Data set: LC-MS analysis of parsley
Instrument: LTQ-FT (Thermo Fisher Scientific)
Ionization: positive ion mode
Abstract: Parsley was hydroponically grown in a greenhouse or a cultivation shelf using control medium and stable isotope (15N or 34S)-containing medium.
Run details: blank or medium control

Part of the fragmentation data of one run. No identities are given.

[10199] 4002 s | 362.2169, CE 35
strong (>30%): 345.2403 344.2330 169.0896
medium (5-30%): 331.1583 326.9952 312.7973 305.3459 301.9733 289.1963 257.0403 249.9649 227.0370 189.0518 123.0351

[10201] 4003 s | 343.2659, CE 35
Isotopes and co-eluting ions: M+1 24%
strong (>30%): 325.2409
weak (<5%): 307.3312

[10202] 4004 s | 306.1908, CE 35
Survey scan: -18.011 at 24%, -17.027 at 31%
strong (>30%): 288.9437 288.1025 265.0491
medium (5-30%): 297.2457 269.0967 260.1168 246.2437 190.2213 169.0163 151.0647 127.0184 120.9474 113.0303 97.1288

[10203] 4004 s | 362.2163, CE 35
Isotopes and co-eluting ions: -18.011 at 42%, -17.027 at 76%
strong (>30%): 344.3985
medium (5-30%): 352.7666 345.3225 331.0211 327.2228 326.1950 323.3252 270.2729 267.3185 240.1477 232.7720 162.0703 124.9709 123.0401

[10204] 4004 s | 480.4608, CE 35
strong (>30%): 463.4303 462.5431 423.2996
medium (5-30%): 461.7287 435.2044 426.4586 393.4646 390.2857 378.0837 370.7352 367.2046 323.3051 308.2880 185.1939

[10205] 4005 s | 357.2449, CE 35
strong (>30%): 339.3349
medium (5-30%): 338.7260 321.3054
weak (<5%): 315.8260 311.1400 283.0901 245.2310 209.1853

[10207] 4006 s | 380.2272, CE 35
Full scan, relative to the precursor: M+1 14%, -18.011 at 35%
strong (>30%): 362.3484
medium (5-30%): 363.3929 344.8599 321.2135 320.0916 290.8842 243.1824 192.9509 192.0148 159.1743
weak (<5%): 343.8743 334.0492 314.3877 179.1795

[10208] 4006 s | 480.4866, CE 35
strong (>30%): 462.1941
medium (5-30%): 463.3779 448.2950 444.6583 433.7484 431.0968 429.3548 423.2846 421.3965 408.3595 393.2044 378.3261 353.2856 317.2803

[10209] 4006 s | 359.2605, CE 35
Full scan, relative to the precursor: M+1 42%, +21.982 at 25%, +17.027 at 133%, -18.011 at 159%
strong (>30%): 341.1936
medium (5-30%): 323.1564 315.3656 313.2306 253.1754 251.2170
weak (<5%): 342.1515 331.3104 300.9895 295.2878 256.1234 231.1492 198.9921 179.1076

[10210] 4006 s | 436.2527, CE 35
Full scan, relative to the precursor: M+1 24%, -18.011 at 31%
strong (>30%): 419.1778 418.3393 417.6830 401.0239 390.7279
medium (5-30%): 428.2802 415.9720 404.9855 372.7770 330.8573 267.8253 245.8481 187.1612 122.9972

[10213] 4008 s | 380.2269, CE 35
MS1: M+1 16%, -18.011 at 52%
strong (>30%): 362.3296
medium (5-30%): 363.3049 361.4348 345.0199 344.1152 336.2700 335.1833 326.3170 325.1172 313.0197 292.2117 250.1747 233.1844 172.9226

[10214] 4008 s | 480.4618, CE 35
strong (>30%): 463.2793 462.4723 445.0226 419.8238 377.1685
medium (5-30%): 449.1229 422.4394 421.0898 359.3974 335.3564 331.3127 314.2917 309.2461 293.0924

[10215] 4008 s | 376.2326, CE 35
strong (>30%): 359.2409 358.2936 340.8217 331.4097 326.8916
medium (5-30%): 344.0408 341.8340 327.8198 264.1028 258.8103 237.1693 235.8773 230.1763 153.1291

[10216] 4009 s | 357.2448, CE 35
strong (>30%): 339.3465
medium (5-30%): 338.6953 321.2961
weak (<5%): 348.7996 347.8337 311.0344 303.2339 299.0898 268.9855 245.2514 237.2007 198.9848

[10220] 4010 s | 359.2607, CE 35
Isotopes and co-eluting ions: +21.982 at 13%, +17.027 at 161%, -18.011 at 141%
strong (>30%): 341.2493
medium (5-30%): 323.1716 313.0842 211.2399
weak (<5%): 315.2747 293.2515 288.3313 271.3111 229.1024 180.9951 155.9626 155.0243 113.1541

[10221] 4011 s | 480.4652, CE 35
strong (>30%): 463.2314 462.3738 461.4834 460.2584 439.0616
medium (5-30%): 471.4248 464.2693 453.0799 444.0412 436.2000 422.4000 405.2670 393.3245 337.7416

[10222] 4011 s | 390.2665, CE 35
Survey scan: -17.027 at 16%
strong (>30%): 373.0950 372.2316 355.2503 341.2657 322.8120
medium (5-30%): 363.1376 362.0006 359.0490 354.1682 292.1987 260.0929 250.2284 161.8807 154.9580

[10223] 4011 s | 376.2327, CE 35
strong (>30%): 359.1259 358.2867 340.8924
medium (5-30%): 334.8683 333.3591 331.1958 330.2646 325.7544 319.1528 309.0773 291.6982 269.1250 207.2024 110.9926

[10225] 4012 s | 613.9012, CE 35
strong (>30%): 596.1921 595.4465 583.0051 567.9653 554.5447 539.3071 524.3707 476.4774 409.2856 324.9491 323.0856 267.1354
medium (5-30%): 577.1884 532.2168

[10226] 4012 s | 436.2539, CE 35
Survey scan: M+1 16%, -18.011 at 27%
strong (>30%): 419.0710 418.2532
medium (5-30%): 427.2925 417.3785 401.4609 392.2746 390.3290 377.1334 364.0802 362.2314 338.1127 209.0742 183.1104 136.9233

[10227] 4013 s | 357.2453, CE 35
strong (>30%): 339.2599
medium (5-30%): 321.2635
weak (<5%): 315.7625 297.1162 263.2117 208.9371

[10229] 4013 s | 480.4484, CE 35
strong (>30%): 462.5401
medium (5-30%): 463.3388 436.4694 423.4173 421.2649 420.2133 411.0653 399.4284 393.2279 332.0310 314.1887 236.1659 180.9688 138.9666

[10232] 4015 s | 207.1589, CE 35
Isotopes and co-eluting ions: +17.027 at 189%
strong (>30%): 151.0794 144.9881 133.0889
medium (5-30%): 189.0831 88.9981
weak (<5%): 179.0341 147.0673 119.0158

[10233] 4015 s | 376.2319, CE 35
strong (>30%): 359.2148 348.2572 341.1939 327.0927 209.2233 192.9944 170.9139 162.9418 112.9254
medium (5-30%): 339.7451 302.2635 269.0222 251.1401 200.1837

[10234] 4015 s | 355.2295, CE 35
strong (>30%): 337.3192
medium (5-30%): 331.7101 314.3051 313.6805 267.0894
weak (<5%): 327.3606 319.2680 173.0599

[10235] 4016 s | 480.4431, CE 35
strong (>30%): 463.2110 462.4384
medium (5-30%): 471.2276 449.9937 444.9713 443.5228 407.1420 392.4316 375.7363 339.1677 306.2823 252.9635 240.9958 213.2257

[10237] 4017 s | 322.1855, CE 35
strong (>30%): 304.0650
medium (5-30%): 306.2590 305.0481 287.3044 286.6857 286.0447 263.1320 249.0307 248.1006 222.1366 138.8395
weak (<5%): 288.2759 267.0676 250.2451

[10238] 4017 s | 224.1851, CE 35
strong (>30%): 207.0574 182.9644
medium (5-30%): 208.0470 206.2295 200.8411
weak (<5%): 180.0345 177.9263

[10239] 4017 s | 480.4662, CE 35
strong (>30%): 463.2989 461.9670 403.2281 391.8401 336.1699
medium (5-30%): 448.2726 444.9328 441.8663 436.6801 416.8222 284.9923 224.0601 168.9027 140.8949

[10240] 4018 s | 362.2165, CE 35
strong (>30%): 345.1506 344.2564 330.7233
medium (5-30%): 348.1758 337.8367 335.3908 316.1693 305.2429 295.1232 221.1390 186.8312 168.8788 157.1637 137.0731

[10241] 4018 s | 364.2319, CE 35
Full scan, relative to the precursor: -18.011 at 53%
strong (>30%): 346.0900 328.1739
medium (5-30%): 347.7536 347.1070 329.2971 320.2160 318.2849 312.9635 308.7500 232.1342 224.0866 171.0866 165.0592 121.0070

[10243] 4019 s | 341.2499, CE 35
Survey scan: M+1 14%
strong (>30%): 323.2310
weak (<5%): 305.1938 247.2792 223.2455 161.0580 135.0544 120.9205

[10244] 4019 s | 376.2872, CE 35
strong (>30%): 359.1620 358.2365 340.3431 334.7874
medium (5-30%): 348.1154 341.2435 327.3935 325.2186 318.2546 265.1766 263.3061 238.2968 171.2240 157.0799

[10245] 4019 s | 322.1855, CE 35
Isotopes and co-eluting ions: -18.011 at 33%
strong (>30%): 305.0612 303.9762
medium (5-30%): 313.3845 312.6904 286.9744 286.2484 281.2292 280.0132 275.8568 260.1130 122.9181 110.8886 97.1174
weak (<5%): 284.8161

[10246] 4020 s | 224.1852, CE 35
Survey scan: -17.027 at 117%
strong (>30%): 207.0047 182.8957
medium (5-30%): 208.0768
weak (<5%): 209.8824 200.8348 178.0515

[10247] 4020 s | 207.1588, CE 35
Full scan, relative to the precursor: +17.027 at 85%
strong (>30%): 151.0609 145.0901 133.0866
medium (5-30%): 189.0892 88.9597
weak (<5%): 191.0562 178.9629 165.9854 164.9483 149.0256 100.9629

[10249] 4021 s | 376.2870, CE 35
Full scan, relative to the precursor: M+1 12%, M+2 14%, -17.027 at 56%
strong (>30%): 359.1024 358.3426 340.9563
medium (5-30%): 344.9231 327.2233 319.2425 316.0580 314.2636 289.0946 283.2677 256.7604 206.1082 163.0718 144.8977

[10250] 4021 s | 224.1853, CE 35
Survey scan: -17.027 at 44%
strong (>30%): 207.0281 182.9060
medium (5-30%): 208.0565 200.9114
weak (<5%): 209.9094

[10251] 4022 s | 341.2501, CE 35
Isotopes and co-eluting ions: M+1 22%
strong (>30%): 323.2589
weak (<5%): 305.2263 217.0557 160.9866 121.0600

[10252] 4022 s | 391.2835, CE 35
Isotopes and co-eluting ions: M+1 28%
strong (>30%): 149.0429
medium (5-30%): 375.0983 374.1887 361.9771 351.1490 343.4178 334.1898 280.1572 261.2249 167.8774 167.0240 150.0265
weak (<5%): 357.0743 331.4026

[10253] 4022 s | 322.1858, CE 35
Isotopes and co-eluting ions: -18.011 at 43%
strong (>30%): 304.0061
medium (5-30%): 313.0466 305.0961 292.2677 286.9439 286.2816 280.9320 266.1133 263.8377 147.9641 99.0834
weak (<5%): 280.1763 192.0337 94.9928

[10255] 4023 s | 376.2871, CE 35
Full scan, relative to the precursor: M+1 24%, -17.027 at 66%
strong (>30%): 359.0498 358.2479 340.8938
medium (5-30%): 345.1475 340.1861 334.9013 330.0226 323.0904 312.1876 288.0982 254.9665 253.9648 228.1895 199.1417

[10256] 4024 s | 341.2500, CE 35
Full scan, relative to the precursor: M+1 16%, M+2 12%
strong (>30%): 323.2404
medium (5-30%): 247.2841
weak (<5%): 305.2775 299.0861 294.9928 217.1045 211.1363 182.9986 135.0740 121.0406 109.0740

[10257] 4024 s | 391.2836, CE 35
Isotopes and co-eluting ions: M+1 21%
strong (>30%): 149.9301 148.9741
medium (5-30%): 375.4121 373.7834 356.2696 346.2228 343.3711 295.2961 279.9280 278.9244 261.3254 167.9198 167.0417 123.0673

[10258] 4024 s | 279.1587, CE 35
strong (>30%): 263.0818 261.0987 235.1233 221.1352 204.8843 193.0172 148.9539
medium (5-30%): 262.1472 250.9942 243.2763 236.8793 233.2517 139.0061 122.9291

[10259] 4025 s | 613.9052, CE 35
strong (>30%): 596.2415 595.1251 554.4244 525.2854 387.0456
medium (5-30%): 604.7355 581.3674 558.6832 556.3451 507.4322 379.4153 295.2450 293.1533 291.2854

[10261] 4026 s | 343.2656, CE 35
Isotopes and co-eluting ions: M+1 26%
strong (>30%): 325.2055
weak (<5%): 307.2576

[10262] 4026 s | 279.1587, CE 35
strong (>30%): 234.9071 221.0168 204.9020 149.0328
medium (5-30%): 262.9636 261.3168 252.9792 243.2249 238.0953 219.1346 206.8532 201.0708 193.0342 123.0217

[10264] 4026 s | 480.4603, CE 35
strong (>30%): 463.0486 462.0901 445.1194 444.2367 417.1831
medium (5-30%): 449.1628 423.2932 421.3234 415.2746 333.1761 303.1837 280.6905 167.1613 141.1526

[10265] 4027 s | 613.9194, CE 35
strong (>30%): 596.4916 595.7479 525.5241 492.1345 427.2366 355.9083 311.2747 295.2336 283.1173
medium (5-30%): 578.3084 556.2192 483.4681 397.3202 381.3729

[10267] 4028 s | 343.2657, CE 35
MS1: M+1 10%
strong (>30%): 325.3373
weak (<5%): 307.1441

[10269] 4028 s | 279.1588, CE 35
strong (>30%): 263.1132 261.3024 234.8715 221.1773 204.8333 193.0544
medium (5-30%): 253.0136 235.8969 233.2402 209.1487 203.1051 201.0670 191.2336 148.9780

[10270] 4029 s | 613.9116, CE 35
strong (>30%): 596.0582 595.1486 578.6200 577.6605 559.9760 553.4114 539.3168 437.2769 409.4695 381.1558 351.9432 309.1609 303.8397
medium (5-30%): 556.5333

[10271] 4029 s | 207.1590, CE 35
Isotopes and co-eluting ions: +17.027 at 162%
strong (>30%): 151.0818 144.9614 133.0625
medium (5-30%): 189.1129 88.9540
weak (<5%): 178.9888 165.1782 149.0492 100.9915

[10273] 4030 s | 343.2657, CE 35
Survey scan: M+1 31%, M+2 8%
strong (>30%): 325.2491
weak (<5%): 307.1218

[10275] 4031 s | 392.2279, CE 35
strong (>30%): 148.9399
medium (5-30%): 375.0229 374.3378 357.3251 356.7145 280.0997 279.1839 277.8217 168.0681 167.1044 150.0025 127.0540
weak (<5%): 332.0775 228.8550

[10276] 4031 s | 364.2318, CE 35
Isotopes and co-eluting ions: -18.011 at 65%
strong (>30%): 346.2298
medium (5-30%): 347.2103 336.3750 321.1932 320.0631 315.2001 306.1172 275.2784 266.1257 234.0404 178.9723 169.0778 123.0471
weak (<5%): 298.7508

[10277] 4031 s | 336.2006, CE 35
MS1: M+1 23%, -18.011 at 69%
strong (>30%): 319.1489 318.2720
medium (5-30%): 276.9748 267.1921 261.0295 252.2583 251.0302 240.9823 169.1372 114.9471 111.1096 109.0156 100.9937 99.0907

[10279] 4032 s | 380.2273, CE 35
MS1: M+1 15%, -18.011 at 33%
strong (>30%): 362.3546
medium (5-30%): 363.3826 345.2278 344.2768 333.8737 321.3394 320.1059 292.2971 194.1332 153.9899 110.9560
weak (<5%): 306.2267 286.2882 160.9140

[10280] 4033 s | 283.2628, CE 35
strong (>30%): 265.2079 247.2726
medium (5-30%): 268.1467 267.1050 241.2612 177.0287 163.1274 149.1051 135.0217 123.0787 121.1140 109.0754 97.0104 94.9852

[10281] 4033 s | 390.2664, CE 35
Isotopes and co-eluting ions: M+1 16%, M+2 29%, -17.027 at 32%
strong (>30%): 372.9939 341.2346
medium (5-30%): 381.7447 372.2021 359.0771 355.0841 336.9906 333.3241 313.0872 303.3249 255.8046 253.1412 215.1561 209.2479

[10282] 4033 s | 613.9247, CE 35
strong (>30%): 596.1385 595.3328 584.2977 567.3427 525.4666 519.5244 482.3301 411.2896 408.9019 367.3963 363.1858 357.0674 297.2155 246.2748

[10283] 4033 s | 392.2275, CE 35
strong (>30%): 150.0659 148.9220
medium (5-30%): 383.3366 374.7901 374.0508 343.2135 333.3352 280.0024 278.8110 261.7835 260.3019 167.0650 123.0740
weak (<5%): 375.4382

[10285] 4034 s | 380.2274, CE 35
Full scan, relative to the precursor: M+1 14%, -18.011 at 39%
strong (>30%): 362.2690
medium (5-30%): 371.4383 363.0776 360.2893 345.0696 320.2442 296.0617 221.1099 211.2063 210.0591 202.1224 193.0325 157.1811 113.0060

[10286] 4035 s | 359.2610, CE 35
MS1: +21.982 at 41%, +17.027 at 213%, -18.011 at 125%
strong (>30%): 341.2193
medium (5-30%): 342.0691 323.1715 313.2681 271.1898 265.1907 255.2362 247.2122 241.1129 211.0225 155.0726
weak (<5%): 251.3155 204.8068 203.1840

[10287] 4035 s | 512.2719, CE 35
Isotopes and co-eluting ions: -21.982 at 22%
strong (>30%): 509.3421 494.1448
medium (5-30%): 467.1824 454.2221 452.4033 448.8651 434.7762 424.1401 410.7404 354.0635 326.2448 283.2758 281.9348 251.1939

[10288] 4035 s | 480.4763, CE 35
strong (>30%): 463.4693 462.7606 462.1404 422.2345 381.1887 201.0650
medium (5-30%): 449.1103 424.3731 423.3471 419.7950 418.3948 379.1992 295.2306 234.2930

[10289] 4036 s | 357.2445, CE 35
strong (>30%): 339.2580
medium (5-30%): 321.1996
weak (<5%): 326.8429 269.2286 199.0163 170.9761

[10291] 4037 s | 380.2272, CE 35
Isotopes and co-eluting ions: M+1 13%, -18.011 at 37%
strong (>30%): 362.2131
medium (5-30%): 363.0779 352.2465 334.1546 322.1711 309.7308 307.9259 304.2997 250.1427 192.1656 172.1002
weak (<5%): 335.0486 318.0212 267.2899

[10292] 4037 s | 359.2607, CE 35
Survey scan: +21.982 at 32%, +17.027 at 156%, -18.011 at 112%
strong (>30%): 341.3179
medium (5-30%): 340.6805 323.1895 313.0570 271.2127
weak (<5%): 331.0719 324.1419 311.1403 259.2599 241.1157 229.1809 205.1253 123.0065 113.1440

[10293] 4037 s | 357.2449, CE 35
strong (>30%): 339.2769
medium (5-30%): 321.1734
weak (<5%): 315.9827 283.2647 263.3021 245.2262 209.1237

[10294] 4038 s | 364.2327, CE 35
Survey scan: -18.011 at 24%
strong (>30%): 346.3023
medium (5-30%): 347.2217 330.1135 329.1776 322.1202 304.0104 290.1067 262.2058 222.9598 219.1073 156.9485 123.0305 115.0317 111.1236

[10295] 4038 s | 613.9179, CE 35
strong (>30%): 595.0294 577.6002 553.4896 539.2403 441.5205 430.3888 423.4834 411.6574 369.3281 353.1002 339.2230 325.1743 277.3378 238.9164

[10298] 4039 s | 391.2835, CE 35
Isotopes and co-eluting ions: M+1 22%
strong (>30%): 374.2339 149.8987 148.9640
medium (5-30%): 375.3138 360.8119 356.9274 346.2734 342.9542 280.0737 278.8623 261.7183 166.9680
weak (<5%): 290.2174 152.9477

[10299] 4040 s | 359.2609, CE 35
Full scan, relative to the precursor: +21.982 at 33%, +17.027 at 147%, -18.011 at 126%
strong (>30%): 341.2532 323.2135
medium (5-30%): 317.7105 313.2259 310.1824 255.1147 251.1970 185.1453
weak (<5%): 342.2346 303.3560 276.1112 274.1512 265.1873 227.2755

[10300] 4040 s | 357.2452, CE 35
strong (>30%): 339.3069
medium (5-30%): 321.2104
weak (<5%): 271.1349 268.9395 209.0963 200.9675

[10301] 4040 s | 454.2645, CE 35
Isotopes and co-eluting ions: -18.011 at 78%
strong (>30%): 436.3591 402.8902 394.1271 380.2960
medium (5-30%): 425.1589 408.0549 379.3253 374.2298 335.3932 199.1603 192.9639 191.0692 182.0205 164.9529

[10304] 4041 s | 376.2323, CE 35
strong (>30%): 359.0623 358.2958 340.8931 241.0909
medium (5-30%): 344.2164 334.8680 327.2515 322.8183 301.0710 267.0427 231.9203 195.1986 155.1104 150.1599

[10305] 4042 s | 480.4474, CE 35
strong (>30%): 463.1873 462.3848 435.1917 392.3528
medium (5-30%): 444.5443 437.9809 423.1552 403.4344 350.1458 337.2600 294.3185 281.0242 253.2151 200.8798

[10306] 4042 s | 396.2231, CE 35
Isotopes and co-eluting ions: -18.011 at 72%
strong (>30%): 378.3870
medium (5-30%): 379.3244 377.2614 355.3318 350.1820 338.2081 322.0830 320.3072 301.1461 295.2694 241.1199 122.9493
weak (<5%): 341.8026 336.2833

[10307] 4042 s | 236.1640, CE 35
strong (>30%): 165.9924
medium (5-30%): 151.0774
weak (<5%): 221.1087

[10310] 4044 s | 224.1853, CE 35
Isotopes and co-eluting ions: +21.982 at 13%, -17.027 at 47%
strong (>30%): 206.9883 182.8829
medium (5-30%): 208.0296
weak (<5%): 178.0522

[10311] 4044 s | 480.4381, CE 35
strong (>30%): 463.1961 462.2728 224.9090
medium (5-30%): 458.5541 452.9907 445.1284 444.4302 438.7619 434.4326 431.1775 423.4580 390.4327 341.3250 211.2117

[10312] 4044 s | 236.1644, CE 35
strong (>30%): 166.0570
medium (5-30%): 151.0437
weak (<5%): 221.1220 179.9391

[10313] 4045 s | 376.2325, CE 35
strong (>30%): 358.9710 358.1893 341.1087 340.3968 333.2416 291.2437 184.9470
medium (5-30%): 312.7568 309.0453 292.9899 240.8870 168.9568 163.1021 122.9680

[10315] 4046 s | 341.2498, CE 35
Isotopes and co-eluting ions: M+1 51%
strong (>30%): 323.2418
weak (<5%): 305.2672 245.2083 161.1181 147.0548 135.1480 121.1131

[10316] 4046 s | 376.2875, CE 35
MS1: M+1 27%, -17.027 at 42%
strong (>30%): 359.2166 358.1684 340.6677
medium (5-30%): 366.7716 341.2697 335.2082 334.3648 317.1094 208.9774 171.0139 159.1906 157.0380 131.0846 122.9993

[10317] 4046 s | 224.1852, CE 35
strong (>30%): 207.0724 182.8958
medium (5-30%): 208.1374 206.1018 200.9065

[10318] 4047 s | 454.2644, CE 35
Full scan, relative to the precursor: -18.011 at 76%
strong (>30%): 435.9436 419.4058 418.1108 410.2896 403.1855 395.1248 392.0769 237.2906 209.9962
medium (5-30%): 437.4541 426.2039 364.0449 314.2975 183.0782

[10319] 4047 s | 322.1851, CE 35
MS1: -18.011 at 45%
strong (>30%): 304.0534 303.0258
medium (5-30%): 305.1945 300.8161 286.9575 281.0098 266.2723 263.3187 262.2279 250.2738 178.0455 113.0258 111.1389 99.1211

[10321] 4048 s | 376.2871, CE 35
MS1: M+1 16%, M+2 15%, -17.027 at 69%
strong (>30%): 359.1710 358.1625 341.1374 334.8602
medium (5-30%): 348.1309 344.8645 343.3027 319.2489 312.6788 300.0042 285.2203 267.0472 155.0723 139.1794
